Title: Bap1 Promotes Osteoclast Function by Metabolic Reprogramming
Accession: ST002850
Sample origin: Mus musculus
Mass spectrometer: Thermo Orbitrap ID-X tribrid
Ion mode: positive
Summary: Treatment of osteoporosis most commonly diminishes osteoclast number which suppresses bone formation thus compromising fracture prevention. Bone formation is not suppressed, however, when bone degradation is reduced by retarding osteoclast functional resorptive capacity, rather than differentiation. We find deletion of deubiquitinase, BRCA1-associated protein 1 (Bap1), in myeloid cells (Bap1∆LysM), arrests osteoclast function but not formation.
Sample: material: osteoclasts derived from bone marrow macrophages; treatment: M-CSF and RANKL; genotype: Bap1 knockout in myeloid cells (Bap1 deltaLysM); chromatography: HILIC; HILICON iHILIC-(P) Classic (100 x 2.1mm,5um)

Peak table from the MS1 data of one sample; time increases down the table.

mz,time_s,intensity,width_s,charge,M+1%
336.202,432,7.8e3,57,-,-
88.113,432,7.5e3,15,-,-
169.086,432,6.9e3,41,-,-
203.183,432,6.7e3,91,-,-
549.295,432,6.1e3,13,-,-
98.984,432,5.5e3,21,-,-
522.203,433,7.1e4,15,1,20
268.103,433,2.9e4,9,-,-
235.913,433,2.3e4,109,-,-
338.076,433,2.2e4,8,-,-
653.112,433,1.8e4,8,-,-
111.067,433,1.7e4,86,-,-
325.113,433,1.6e4,13,-,-
106.053,433,1.3e4,64,-,-
451.167,433,1.3e4,9,-,-
611.090,433,1.2e4,8,-,-
107.090,433,1.2e4,15,-,-
307.122,433,1.2e4,17,-,-
136.087,433,9.9e3,52,-,-
375.199,433,8.8e3,11,-,-
100.051,433,8.6e3,21,-,-
108.068,433,8.1e3,78,-,-
348.140,433,8.1e3,15,-,-
149.071,433,7.5e3,74,-,-
138.055,433,6.6e3,34,-,-
213.095,433,6.1e3,17,-,-
261.156,433,5.9e3,8,-,-
171.113,435,1.2e5,137,-,-
216.171,435,7.8e4,13,1,7
346.041,435,3.0e4,8,-,-
349.183,435,2.9e4,8,-,-
527.158,435,2.2e4,10,-,-
469.050,435,2.2e4,8,-,-
506.283,435,1.9e4,15,2,75
262.140,435,1.7e4,15,-,-
190.107,435,1.4e4,105,-,-
91.054,435,1.4e4,109,-,-
97.065,435,1.4e4,162,-,-
190.119,435,1.4e4,8,-,-
351.711,435,1.3e4,10,-,-
